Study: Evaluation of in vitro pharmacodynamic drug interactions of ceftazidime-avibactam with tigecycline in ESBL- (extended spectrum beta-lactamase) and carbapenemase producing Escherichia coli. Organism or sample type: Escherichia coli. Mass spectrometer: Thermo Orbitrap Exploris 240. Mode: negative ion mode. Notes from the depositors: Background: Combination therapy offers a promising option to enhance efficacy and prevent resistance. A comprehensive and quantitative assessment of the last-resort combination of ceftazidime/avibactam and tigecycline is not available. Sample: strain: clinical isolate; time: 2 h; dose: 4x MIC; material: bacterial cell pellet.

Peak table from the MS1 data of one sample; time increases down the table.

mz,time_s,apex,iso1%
136.8634,292,2.2e5,-
170.0869,293,2.5e5,-
134.8651,293,4.5e5,-
170.0609,293,1.9e5,-
106.0412,293,1.7e5,-
65.0146,294,2.5e5,-
388.0742,294,6.7e4,-
61.0182,295,2.2e6,-
130.0875,295,5.3e5,-
134.8662,295,2.6e5,-
170.0982,296,1.3e5,-
228.0506,296,1.2e5,-
355.1880,296,1.1e5,-
373.1272,296,7.0e4,-
423.1819,297,1.2e5,-
534.2595,297,6.4e4,26
169.0887,297,1.8e6,-
268.0690,297,2.7e5,7
305.9558,297,2.2e5,9
303.9588,297,2.0e5,-
225.7959,297,1.1e5,-
268.2364,297,8.8e4,-
347.0520,297,7.1e4,-
152.0621,297,6.9e4,-
153.0655,298,1.5e6,3
252.0950,298,6.8e5,-
363.1735,298,5.6e5,-
255.0695,298,4.0e5,5
379.1474,298,3.5e5,8
376.1535,298,2.3e5,12
308.1268,298,8.9e4,-
346.0272,298,8.6e4,-
132.8681,298,6.2e5,-
282.2520,298,2.0e5,14
171.0891,298,1.7e5,-
346.0543,298,9.1e4,-
72.0091,298,8.1e4,-
344.0574,299,1.4e5,-
337.0893,299,1.4e5,19
357.1533,299,1.2e5,-
357.1753,299,8.6e4,-
572.2280,299,8.2e4,-
556.2540,299,6.8e4,-
227.1039,300,3.3e5,13
312.1037,300,1.7e5,-
290.0996,300,1.2e5,-
328.0813,300,1.2e5,-
133.9919,300,8.8e4,-
445.1764,300,8.5e4,-
439.1591,300,7.2e4,-
321.1012,300,6.4e4,-
171.0979,300,6.3e4,-
461.1502,300,8.5e4,-
271.0434,301,8.2e4,-
346.1599,302,6.6e4,-
170.0882,303,2.1e5,-
156.9910,303,3.8e5,-
61.9817,303,6.9e4,-
73.0295,306,8.0e5,4
176.8263,306,7.1e4,-
130.0875,307,2.3e6,-
243.0624,307,3.7e5,11
330.1858,308,1.4e5,-
306.0581,308,7.7e4,-
232.1192,308,6.8e4,-
267.2331,309,3.8e5,-
136.1013,310,7.1e5,-
223.7985,310,1.8e5,-
61.0183,310,2.1e6,-
176.8275,311,6.6e4,-
279.1163,312,3.0e5,11
221.8007,312,1.7e5,-
295.0938,312,1.6e5,-
195.0633,312,7.8e4,-
61.0181,313,2.2e6,-
139.1089,313,9.9e4,-
275.1395,313,7.0e4,-
132.8680,313,6.4e5,-
297.1984,313,2.8e5,-
343.1660,313,2.2e5,-
290.1812,313,1.4e5,-
357.2075,313,1.4e5,14
233.0925,313,1.0e5,-
235.9537,313,9.7e4,-
231.1352,313,6.9e4,-
235.0817,314,2.8e5,-
306.1552,314,7.7e4,-
138.9877,314,6.4e4,-
373.1850,314,6.3e4,-
219.1077,315,8.2e5,-
316.0788,315,1.4e5,-
136.1013,315,8.7e5,-
222.0823,315,2.0e5,-
212.0906,315,1.7e5,-
313.1724,315,1.6e5,-
272.0991,315,7.1e4,-
228.0646,315,6.6e4,-
215.0652,315,6.4e4,-
73.0295,316,7.1e5,-
179.0383,316,1.1e5,-
61.0183,316,2.1e6,-
168.8364,316,6.9e5,-
164.0580,316,8.7e4,-
61.0181,318,2.1e6,-
106.0412,318,1.8e5,-
132.8681,320,5.4e5,-
169.0888,320,8.7e4,-
61.0182,320,2.1e6,-
176.8263,321,8.5e4,-
146.9661,321,2.0e6,-
141.0171,322,1.8e6,-
73.0296,322,7.1e5,-
106.0412,322,1.6e5,-
201.8483,322,1.4e5,-
179.0383,323,1.0e5,-
61.0181,324,2.1e6,-
146.9661,324,2.0e6,-
122.0249,324,2.4e5,-
168.8364,326,1.1e6,-
174.8291,326,3.5e5,-
174.8273,326,1.5e5,21
179.0382,326,8.3e4,-
61.0182,329,2.2e6,-
201.0257,330,1.8e6,-
274.0934,330,3.1e5,13
337.0893,330,2.3e5,14
176.8263,330,1.1e5,-
73.0295,331,5.8e5,-
156.9910,332,5.3e5,-
227.1403,333,2.6e5,17
136.8634,333,1.6e5,-
61.0182,333,2.1e6,-
209.9492,333,2.6e5,-
179.0383,334,9.7e4,-
132.8681,337,4.5e5,-
61.0181,338,2.2e6,-
137.1267,338,7.6e4,-
238.0562,339,6.2e4,-
270.9715,340,1.2e5,-
313.1724,340,1.2e5,-
136.1013,341,8.2e5,-
219.1077,341,7.8e5,2
279.1163,341,2.8e5,13
295.0938,341,1.9e5,-
212.0906,341,8.9e4,-
73.0295,341,5.4e5,-
156.9910,341,4.8e5,-
235.0817,341,3.1e5,-
222.0822,341,2.0e5,-
297.1983,341,1.9e5,-
343.1660,341,1.4e5,10
272.9685,341,1.4e5,-
357.2074,341,1.3e5,-
179.0383,341,1.1e5,-
392.1557,341,8.6e4,-
65.0146,342,2.5e5,-
136.1076,342,1.7e5,16
373.1850,342,6.7e4,-
137.1086,345,7.0e4,-
176.8265,345,9.7e4,-
61.0182,346,2.1e6,-
61.0181,347,2.1e6,-
170.8334,348,2.0e6,5
195.8554,348,1.1e6,-
174.8291,348,3.7e5,-
197.8524,348,1.3e6,6
168.8364,348,1.3e6,-
201.8484,348,1.9e5,-
201.0256,349,2.2e6,-
176.8263,349,1.4e5,-
61.0182,350,2.1e6,-
106.0412,350,9.4e4,-
136.8633,351,1.5e5,-
176.8267,351,7.8e4,-
182.9216,351,6.6e4,-
123.9022,351,1.7e5,-
201.0256,352,2.3e6,12
296.0736,352,4.1e5,9
203.0827,353,1.5e5,13
73.0295,354,4.8e5,-
269.0547,354,1.1e5,-
154.0577,355,2.4e5,-
155.8743,355,6.7e4,-
136.8633,357,1.5e5,-
180.9237,358,1.6e5,-
170.0920,358,7.3e5,-
132.8680,358,6.5e5,-
176.0929,358,4.6e5,-
283.0286,358,1.0e5,-
179.0382,358,9.1e4,-
234.9759,359,2.1e5,-
137.1046,360,2.0e6,-
154.0577,360,4.2e5,-
102.0561,360,6.8e4,-
61.0181,360,2.1e6,-
89.0245,360,3.3e5,-
235.9738,362,3.6e5,-
130.0875,362,3.1e5,-
244.9654,362,9.4e4,10
143.9916,362,6.9e4,-
